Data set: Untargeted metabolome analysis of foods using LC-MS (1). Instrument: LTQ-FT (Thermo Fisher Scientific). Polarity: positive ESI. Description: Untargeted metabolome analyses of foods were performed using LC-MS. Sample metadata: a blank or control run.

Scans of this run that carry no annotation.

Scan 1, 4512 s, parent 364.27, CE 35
mass & Abundance \\
118.74 & 17 \\
125.03 & 36 \\
139.00 & 26 \\
141.19 & 43 \\
151.21 & 16 \\
155.13 & 30 \\
160.96 & 21 \\
181.18 & 10 \\
185.04 & 20 \\
201.17 & 16 \\
207.97 & 34 \\
277.37 & 22 \\
346.32 & 100 \\
347.13 & 46 \\

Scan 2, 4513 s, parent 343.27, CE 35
mass & Abundance \\
170.95 & 1 \\
228.77 & 1 \\
307.09 & 2 \\
323.52 & 1 \\
325.38 & 100 \\

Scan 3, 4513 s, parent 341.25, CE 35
mass & Abundance \\
110.88 & 1 \\
131.01 & 1 \\
134.86 & 2 \\
136.94 & 1 \\
147.00 & 3 \\
158.98 & 1 \\
173.07 & 1 \\
183.64 & 3 \\
189.04 & 1 \\
197.13 & 1 \\
211.58 & 2 \\
247.25 & 5 \\
253.10 & 2 \\
305.25 & 6 \\
313.36 & 4 \\
323.34 & 100 \\
341.34 & 2 \\

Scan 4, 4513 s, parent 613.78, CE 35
mass & Abundance \\
234.71 & 30 \\
319.33 & 100 \\
473.66 & 50 \\
497.64 & 45 \\
509.10 & 47 \\
521.74 & 69 \\
572.73 & 89 \\
574.88 & 59 \\
577.16 & 75 \\
583.01 & 67 \\
586.89 & 39 \\
595.38 & 41 \\

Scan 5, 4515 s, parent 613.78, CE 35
mass & Abundance \\
168.84 & 43 \\
253.19 & 100 \\
393.40 & 60 \\
542.15 & 56 \\

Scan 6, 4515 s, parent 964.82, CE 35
mass & Abundance \\
567.40 & 100 \\

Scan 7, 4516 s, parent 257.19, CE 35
mass & Abundance \\
76.81 & 6 \\
94.96 & 4 \\
97.01 & 3 \\
104.98 & 8 \\
113.01 & 4 \\
118.59 & 3 \\
123.43 & 4 \\
124.97 & 3 \\
143.11 & 6 \\
169.07 & 3 \\
179.01 & 7 \\
183.21 & 5 \\
211.20 & 6 \\
221.24 & 8 \\
223.39 & 6 \\
239.18 & 100 \\

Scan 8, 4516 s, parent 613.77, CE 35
mass & Abundance \\
236.77 & 12 \\
295.15 & 17 \\
307.31 & 14 \\
383.37 & 21 \\
425.39 & 12 \\
464.30 & 23 \\
473.28 & 13 \\
494.30 & 15 \\
528.38 & 11 \\
529.92 & 24 \\
533.74 & 30 \\
552.52 & 10 \\
554.13 & 100 \\
595.81 & 14 \\
596.44 & 17 \\
597.47 & 27 \\

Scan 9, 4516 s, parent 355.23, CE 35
mass & Abundance \\
121.09 & 2 \\
151.23 & 3 \\
158.87 & 2 \\
203.08 & 3 \\
209.29 & 2 \\
245.47 & 4 \\
286.80 & 2 \\
292.90 & 2 \\
311.05 & 4 \\
316.38 & 2 \\
321.32 & 3 \\
325.17 & 6 \\
330.01 & 2 \\
339.29 & 100 \\
348.23 & 3 \\

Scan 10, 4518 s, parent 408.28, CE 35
mass & Abundance \\
155.08 & 13 \\
165.13 & 8 \\
203.48 & 16 \\
248.18 & 7 \\
257.06 & 18 \\
265.48 & 14 \\
297.00 & 14 \\
326.21 & 24 \\
327.32 & 37 \\
337.14 & 15 \\
352.00 & 9 \\
355.39 & 39 \\
358.93 & 5 \\
365.39 & 7 \\
373.10 & 26 \\
390.35 & 100 \\

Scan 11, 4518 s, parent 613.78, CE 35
mass & Abundance \\
248.99 & 24 \\
369.36 & 100 \\
483.63 & 35 \\
549.99 & 36 \\
595.44 & 44 \\
596.13 & 58 \\

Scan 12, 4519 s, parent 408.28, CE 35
mass & Abundance \\
134.92 & 12 \\
173.09 & 15 \\
222.47 & 20 \\
224.99 & 12 \\
247.13 & 10 \\
259.31 & 11 \\
265.27 & 13 \\
281.56 & 14 \\
323.33 & 13 \\
337.33 & 22 \\
341.41 & 20 \\
342.99 & 11 \\
355.09 & 34 \\
359.28 & 17 \\
363.33 & 12 \\
370.24 & 13 \\
372.47 & 11 \\
373.15 & 18 \\
376.87 & 12 \\
390.50 & 100 \\
391.43 & 50 \\
393.25 & 10 \\

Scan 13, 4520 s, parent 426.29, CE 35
mass & Abundance \\
135.18 & 9 \\
137.23 & 20 \\
146.92 & 25 \\
181.12 & 12 \\
183.18 & 21 \\
217.69 & 30 \\
249.06 & 37 \\
254.31 & 20 \\
330.28 & 22 \\
332.37 & 13 \\
345.59 & 14 \\
352.17 & 16 \\
355.70 & 20 \\
366.32 & 35 \\
384.95 & 13 \\
391.14 & 62 \\
408.18 & 100 \\
409.53 & 12 \\

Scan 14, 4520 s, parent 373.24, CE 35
mass & Abundance \\
155.26 & 6 \\
175.23 & 11 \\
185.27 & 10 \\
190.51 & 8 \\
197.31 & 5 \\
215.25 & 4 \\
243.16 & 10 \\
247.39 & 4 \\
255.24 & 10 \\
264.14 & 8 \\
264.95 & 11 \\
267.07 & 8 \\
279.52 & 24 \\
281.31 & 14 \\
285.35 & 4 \\
302.81 & 5 \\
327.21 & 8 \\
331.95 & 6 \\
337.23 & 29 \\
339.25 & 12 \\
342.40 & 12 \\
355.22 & 100 \\

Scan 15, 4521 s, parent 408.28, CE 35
mass & Abundance \\
312.91 & 39 \\
350.14 & 18 \\
355.31 & 21 \\
390.44 & 100 \\

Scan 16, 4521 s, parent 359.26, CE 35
mass & Abundance \\
124.91 & 3 \\
211.33 & 9 \\
247.43 & 6 \\
251.22 & 26 \\
308.58 & 8 \\
313.30 & 4 \\
317.50 & 12 \\
323.58 & 3 \\
337.19 & 10 \\
341.37 & 100 \\

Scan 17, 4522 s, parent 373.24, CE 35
mass & Abundance \\
170.88 & 41 \\
205.05 & 100 \\
228.80 & 50 \\
279.52 & 62 \\
281.27 & 65 \\
324.34 & 23 \\
355.04 & 38 \\
355.69 & 80 \\

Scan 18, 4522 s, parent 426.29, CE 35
mass & Abundance \\
355.14 & 64 \\
378.25 & 100 \\
390.46 & 18 \\
407.95 & 57 \\
409.10 & 36 \\

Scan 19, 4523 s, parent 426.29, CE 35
mass & Abundance \\
120.72 & 38 \\
147.08 & 62 \\
389.15 & 38 \\
394.85 & 100 \\
408.24 & 54 \\

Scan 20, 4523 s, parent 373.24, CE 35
mass & Abundance \\
121.51 & 8 \\
125.09 & 3 \\
157.07 & 6 \\
169.34 & 11 \\
170.88 & 4 \\
173.03 & 4 \\
179.12 & 3 \\
211.05 & 6 \\
229.14 & 16 \\
231.15 & 5 \\
243.27 & 13 \\
261.53 & 3 \\
268.66 & 4 \\
273.03 & 7 \\
279.31 & 11 \\
280.75 & 6 \\
310.33 & 9 \\
311.11 & 4 \\
312.85 & 4 \\
327.18 & 5 \\
354.74 & 27 \\
355.34 & 100 \\

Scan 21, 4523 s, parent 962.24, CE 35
mass & Abundance \\
525.16 & 100 \\

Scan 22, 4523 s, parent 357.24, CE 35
mass & Abundance \\
155.00 & 13 \\
169.09 & 3 \\
185.12 & 6 \\
193.68 & 4 \\
196.06 & 6 \\
197.75 & 10 \\
245.16 & 10 \\
283.43 & 9 \\
315.88 & 11 \\
322.00 & 15 \\
339.37 & 100 \\
340.28 & 3 \\
356.91 & 10 \\

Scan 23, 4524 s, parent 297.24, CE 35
mass & Abundance \\
137.70 & 2 \\
139.15 & 4 \\
151.09 & 1 \\
154.82 & 3 \\
157.03 & 3 \\
169.10 & 7 \\
170.63 & 1 \\
172.98 & 2 \\
178.78 & 4 \\
193.35 & 5 \\
195.30 & 1 \\
197.31 & 3 \\
210.73 & 1 \\
229.38 & 7 \\
239.38 & 9 \\
240.14 & 5 \\
243.11 & 1 \\
251.42 & 2 \\
261.13 & 3 \\
279.22 & 100 \\

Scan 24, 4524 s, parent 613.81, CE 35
mass & Abundance \\
231.35 & 22 \\
289.12 & 51 \\
309.48 & 83 \\
473.22 & 38 \\
490.20 & 33 \\
507.01 & 100 \\
524.83 & 96 \\
531.51 & 47 \\
541.06 & 19 \\
563.94 & 29 \\
597.12 & 45 \\

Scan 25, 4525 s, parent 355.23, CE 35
mass & Abundance \\
136.81 & 1 \\
141.05 & 2 \\
176.15 & 1 \\
186.99 & 2 \\
204.05 & 2 \\
225.21 & 6 \\
227.16 & 2 \\
239.00 & 3 \\
261.06 & 5 \\
267.13 & 2 \\
291.11 & 2 \\
313.10 & 7 \\
313.95 & 32 \\
319.42 & 8 \\
337.27 & 100 \\
338.20 & 3 \\

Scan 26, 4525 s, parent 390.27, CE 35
mass & Abundance \\
224.82 & 6 \\
235.24 & 4 \\
245.23 & 3 \\
295.18 & 10 \\
297.46 & 8 \\
300.54 & 7 \\
311.20 & 3 \\
330.55 & 20 \\
341.32 & 100 \\
345.56 & 8 \\
355.00 & 8 \\
358.77 & 23 \\
359.37 & 14 \\
372.53 & 11 \\
373.25 & 13 \\

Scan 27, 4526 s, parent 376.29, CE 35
mass & Abundance \\
123.19 & 21 \\
137.00 & 25 \\
180.97 & 10 \\
228.73 & 37 \\
266.94 & 50 \\
278.11 & 21 \\
285.06 & 13 \\
305.32 & 51 \\
341.39 & 100 \\
358.68 & 31 \\
359.35 & 42 \\

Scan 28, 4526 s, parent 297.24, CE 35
mass & Abundance \\
121.09 & 2 \\
123.24 & 2 \\
135.18 & 3 \\
136.79 & 4 \\
167.07 & 4 \\
179.03 & 4 \\
189.25 & 1 \\
197.27 & 2 \\
211.24 & 3 \\
217.26 & 1 \\
220.79 & 4 \\
223.01 & 2 \\
227.48 & 2 \\
233.49 & 3 \\
239.29 & 8 \\
241.22 & 1 \\
243.27 & 2 \\
255.36 & 3 \\
257.28 & 1 \\
277.10 & 9 \\
279.18 & 100 \\

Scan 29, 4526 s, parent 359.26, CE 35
mass & Abundance \\
155.00 & 30 \\
160.86 & 12 \\
167.26 & 15 \\
177.39 & 29 \\
184.12 & 33 \\
196.84 & 8 \\
221.38 & 6 \\
235.25 & 16 \\
252.99 & 18 \\
256.33 & 53 \\
266.17 & 8 \\
272.31 & 7 \\
273.15 & 17 \\
275.29 & 8 \\
293.32 & 41 \\
307.36 & 37 \\
311.29 & 22 \\
318.13 & 13 \\
325.05 & 8 \\
342.35 & 100 \\
343.19 & 39 \\

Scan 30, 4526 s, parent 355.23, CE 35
mass & Abundance \\
132.96 & 5 \\
157.04 & 4 \\
169.10 & 2 \\
171.12 & 8 \\
173.07 & 1 \\
189.18 & 4 \\
223.17 & 7 \\
225.03 & 12 \\
238.96 & 4 \\
261.06 & 6 \\
294.91 & 2 \\
295.72 & 5 \\
297.27 & 5 \\
310.36 & 6 \\
313.79 & 57 \\
318.95 & 12 \\
323.80 & 2 \\
331.36 & 9 \\
337.38 & 100 \\
338.33 & 4 \\

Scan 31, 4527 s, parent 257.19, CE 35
mass & Abundance \\
76.91 & 5 \\
108.95 & 2 \\
123.01 & 4 \\
128.96 & 5 \\
130.90 & 1 \\
138.84 & 1 \\
143.00 & 8 \\
155.00 & 3 \\
156.86 & 8 \\
179.17 & 4 \\
183.06 & 2 \\
196.02 & 2 \\
196.85 & 1 \\
210.99 & 8 \\
239.15 & 100 \\
256.80 & 2 \\

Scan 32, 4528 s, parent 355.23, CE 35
mass & Abundance \\
86.36 & 4 \\
120.97 & 13 \\
179.03 & 4 \\
200.88 & 13 \\
253.46 & 15 \\
257.46 & 9 \\
296.05 & 10 \\
297.20 & 8 \\
302.87 & 8 \\
313.76 & 62 \\
319.39 & 6 \\
337.37 & 100 \\

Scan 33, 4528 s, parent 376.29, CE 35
mass & Abundance \\
109.14 & 12 \\
142.93 & 22 \\
183.14 & 12 \\
287.08 & 13 \\
291.12 & 13 \\
313.34 & 38 \\
315.89 & 52 \\
327.03 & 37 \\
340.96 & 9 \\
358.73 & 100 \\
359.45 & 24 \\

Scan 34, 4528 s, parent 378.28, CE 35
mass & Abundance \\
135.29 & 14 \\
150.84 & 15 \\
183.31 & 13 \\
279.04 & 23 \\
289.13 & 16 \\
296.41 & 100 \\
319.16 & 23 \\
320.07 & 19 \\
347.23 & 45 \\
360.22 & 28 \\
361.20 & 32 \\

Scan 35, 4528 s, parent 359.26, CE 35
mass & Abundance \\
139.00 & 19 \\
155.13 & 13 \\
173.40 & 32 \\
177.18 & 24 \\
193.12 & 10 \\
195.38 & 23 \\
205.21 & 17 \\
211.04 & 11 \\
219.17 & 36 \\
223.31 & 15 \\
228.07 & 20 \\
229.13 & 10 \\
235.27 & 35 \\
237.29 & 19 \\
251.30 & 18 \\
256.97 & 13 \\
283.40 & 23 \\
293.27 & 54 \\
307.26 & 13 \\
325.04 & 17 \\
342.41 & 100 \\
354.03 & 13 \\

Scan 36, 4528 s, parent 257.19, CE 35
mass & Abundance \\
77.05 & 9 \\
95.05 & 3 \\
123.02 & 1 \\
143.06 & 9 \\
146.74 & 2 \\
151.48 & 1 \\
157.08 & 6 \\
168.94 & 7 \\
170.11 & 5 \\
178.90 & 13 \\
181.23 & 3 \\
196.76 & 1 \\
197.81 & 1 \\
199.23 & 2 \\
211.16 & 7 \\
220.98 & 3 \\
229.89 & 4 \\
239.18 & 100 \\
240.11 & 2 \\

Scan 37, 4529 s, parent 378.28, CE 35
mass & Abundance \\
127.00 & 4 \\
135.32 & 6 \\
161.07 & 6 \\
164.92 & 5 \\
169.12 & 8 \\
183.24 & 4 \\
205.47 & 8 \\
216.51 & 6 \\
237.21 & 3 \\
259.32 & 10 \\
279.18 & 3 \\
285.89 & 18 \\
295.30 & 4 \\
306.14 & 5 \\
319.95 & 14 \\
329.24 & 11 \\
332.23 & 6 \\
336.85 & 10 \\
343.02 & 8 \\
359.92 & 40 \\
361.05 & 100 \\

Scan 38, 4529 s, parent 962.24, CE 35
mass & Abundance \\
351.08 & 100 \\

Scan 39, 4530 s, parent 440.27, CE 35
mass & Abundance \\
182.87 & 10 \\
252.19 & 15 \\
255.53 & 100 \\
299.42 & 11 \\
326.87 & 21 \\
338.35 & 22 \\
348.38 & 13 \\
353.40 & 19 \\
359.44 & 16 \\
394.68 & 14 \\
395.61 & 30 \\
405.23 & 16 \\
411.97 & 42 \\
422.28 & 39 \\

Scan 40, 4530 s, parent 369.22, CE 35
mass & Abundance \\
135.87 & 5 \\
149.09 & 13 \\
156.66 & 18 \\
165.07 & 8 \\
181.85 & 7 \\
198.89 & 16 \\
211.05 & 14 \\
225.54 & 39 \\
235.10 & 23 \\
239.04 & 24 \\
241.34 & 30 \\
256.28 & 36 \\
266.93 & 13 \\
281.26 & 55 \\
281.92 & 37 \\
285.48 & 21 \\
311.15 & 16 \\
332.88 & 9 \\
337.09 & 39 \\
348.27 & 10 \\
351.21 & 100 \\
363.71 & 19 \\

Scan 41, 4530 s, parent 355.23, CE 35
mass & Abundance \\
103.05 & 2 \\
133.01 & 5 \\
157.13 & 2 \\
191.09 & 7 \\
195.01 & 2 \\
200.61 & 6 \\
206.23 & 1 \\
211.15 & 2 \\
245.42 & 11 \\
247.29 & 4 \\
263.34 & 8 \\
265.38 & 1 \\
303.38 & 2 \\
314.21 & 2 \\
314.93 & 2 \\
315.79 & 1 \\
321.08 & 10 \\
322.21 & 2 \\
325.41 & 2 \\
339.17 & 100 \\
340.07 & 2 \\
347.88 & 8 \\

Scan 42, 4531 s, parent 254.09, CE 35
mass & Abundance \\
111.03 & 100 \\
177.13 & 16 \\
180.23 & 32 \\
195.97 & 14 \\
234.69 & 20 \\
239.04 & 62 \\

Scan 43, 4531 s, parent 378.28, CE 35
mass & Abundance \\
106.98 & 13 \\
113.06 & 27 \\
127.45 & 12 \\
137.06 & 13 \\
144.80 & 18 \\
163.14 & 6 \\
165.14 & 8 \\
171.26 & 11 \\
204.78 & 6 \\
223.56 & 8 \\
225.20 & 11 \\
238.27 & 32 \\
254.21 & 28 \\
300.61 & 15 \\
302.32 & 28 \\
329.40 & 7 \\
334.34 & 14 \\
337.19 & 15 \\
343.21 & 10 \\
347.25 & 12 \\
360.44 & 100 \\
361.24 & 50 \\

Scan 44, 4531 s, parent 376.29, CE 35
mass & Abundance \\
140.65 & 11 \\
161.03 & 10 \\
168.90 & 19 \\
194.80 & 20 \\
199.11 & 9 \\
207.27 & 20 \\
249.19 & 6 \\
257.25 & 10 \\
278.99 & 24 \\
280.39 & 9 \\
313.25 & 14 \\
326.34 & 8 \\
326.99 & 9 \\
335.11 & 9 \\
341.30 & 100 \\
358.08 & 50 \\

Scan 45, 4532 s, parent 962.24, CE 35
mass & Abundance \\
856.56 & 100 \\
916.20 & 76 \\

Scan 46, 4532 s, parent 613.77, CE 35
mass & Abundance \\
237.03 & 100 \\
526.72 & 100 \\

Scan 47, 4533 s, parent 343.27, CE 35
mass & Abundance \\
185.20 & 1 \\
263.39 & 2 \\
307.23 & 3 \\
325.35 & 100 \\
342.95 & 1 \\

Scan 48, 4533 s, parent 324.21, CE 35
mass & Abundance \\
212.11 & 1 \\
240.58 & 1 \\
268.18 & 100 \\
278.21 & 1 \\
306.35 & 2 \\

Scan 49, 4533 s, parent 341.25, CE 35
mass & Abundance \\
120.76 & 2 \\
147.08 & 3 \\
158.95 & 2 \\
163.24 & 3 \\
175.29 & 3 \\
186.29 & 1 \\
195.13 & 2 \\
203.09 & 1 \\
205.19 & 1 \\
211.19 & 5 \\
231.03 & 2 \\
247.15 & 6 \\
253.48 & 3 \\
261.22 & 2 \\
265.11 & 4 \\
279.41 & 2 \\
280.98 & 1 \\
287.42 & 3 \\
295.21 & 3 \\
296.31 & 5 \\
299.15 & 6 \\
323.27 & 100 \\

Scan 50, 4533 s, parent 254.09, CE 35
mass & Abundance \\
92.03 & 16 \\
96.51 & 26 \\
111.09 & 15 \\
128.31 & 29 \\
147.09 & 19 \\
151.06 & 23 \\
152.07 & 71 \\
167.15 & 14 \\
182.50 & 16 \\
183.19 & 55 \\
189.09 & 10 \\
208.12 & 8 \\
217.38 & 67 \\
218.12 & 24 \\
223.02 & 10 \\
225.08 & 14 \\
235.07 & 47 \\
236.26 & 100 \\
239.16 & 31 \\
239.95 & 17 \\
254.21 & 40 \\

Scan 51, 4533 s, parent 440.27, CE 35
mass & Abundance \\
193.45 & 14 \\
207.19 & 26 \\
330.37 & 12 \\
332.07 & 11 \\
369.80 & 17 \\
371.18 & 17 \\
376.21 & 20 \\
387.86 & 21 \\
421.80 & 100 \\
422.99 & 32 \\

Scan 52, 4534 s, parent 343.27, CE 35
mass & Abundance \\
179.80 & 2 \\
185.03 & 3 \\
241.21 & 1 \\
255.15 & 1 \\
283.25 & 1 \\
297.34 & 1 \\
307.29 & 3 \\
325.28 & 100 \\

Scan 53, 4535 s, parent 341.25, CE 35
mass & Abundance \\
117.04 & 2 \\
133.00 & 2 \\
143.05 & 2 \\
158.91 & 3 \\
163.28 & 3 \\
173.26 & 2 \\
175.19 & 2 \\
191.02 & 5 \\
211.22 & 2 \\
217.22 & 4 \\
224.95 & 3 \\
234.96 & 2 \\
247.35 & 6 \\
253.31 & 2 \\
287.70 & 2 \\
296.46 & 6 \\
299.33 & 3 \\
300.12 & 4 \\
305.31 & 5 \\
322.76 & 12 \\
323.40 & 100 \\
341.00 & 3 \\

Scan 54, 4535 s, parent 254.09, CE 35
mass & Abundance \\
85.77 & 68 \\
90.97 & 8 \\
102.96 & 20 \\
104.86 & 10 \\
121.03 & 36 \\
129.85 & 19 \\
150.66 & 40 \\
151.84 & 13 \\
156.13 & 51 \\
170.21 & 16 \\
175.25 & 8 \\
176.00 & 9 \\
197.20 & 36 \\
207.95 & 10 \\
218.10 & 44 \\
223.32 & 19 \\
226.20 & 87 \\
235.06 & 55 \\
236.15 & 100 \\
238.21 & 13 \\
238.88 & 18 \\
253.94 & 34 \\

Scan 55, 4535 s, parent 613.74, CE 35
mass & Abundance \\
217.16 & 100 \\
471.52 & 99 \\

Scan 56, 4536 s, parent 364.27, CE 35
mass & Abundance \\
106.87 & 45 \\
109.14 & 18 \\
117.17 & 25 \\
121.29 & 25 \\
135.24 & 58 \\
149.00 & 91 \\
154.84 & 16 \\
183.14 & 56 \\
251.44 & 100 \\
306.51 & 14 \\
315.20 & 63 \\
328.27 & 40 \\
329.14 & 58 \\
336.22 & 29 \\
345.32 & 79 \\
347.22 & 57 \\

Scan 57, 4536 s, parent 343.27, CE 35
mass & Abundance \\
109.11 & 2 \\
118.82 & 1 \\
185.02 & 1 \\
229.17 & 1 \\
297.07 & 4 \\
307.40 & 3 \\
325.26 & 100 \\

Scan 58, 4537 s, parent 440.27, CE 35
mass & Abundance \\
165.08 & 6 \\
237.10 & 8 \\
314.19 & 7 \\
365.09 & 31 \\
395.22 & 11 \\
399.23 & 9 \\
422.18 & 100 \\

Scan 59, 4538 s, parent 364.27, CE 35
mass & Abundance \\
107.47 & 8 \\
111.14 & 35 \\
115.15 & 17 \\
127.09 & 30 \\
141.16 & 16 \\
146.92 & 9 \\
149.18 & 17 \\
154.96 & 16 \\
158.89 & 28 \\
161.18 & 15 \\
183.25 & 15 \\
185.01 & 12 \\
204.94 & 30 \\
223.39 & 17 \\
235.08 & 16 \\
237.19 & 30 \\
251.58 & 10 \\
328.73 & 35 \\
340.43 & 38 \\
346.21 & 100 \\
347.24 & 51 \\

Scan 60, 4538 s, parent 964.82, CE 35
mass & Abundance \\
828.21 & 82 \\
836.18 & 100 \\
932.27 & 53 \\
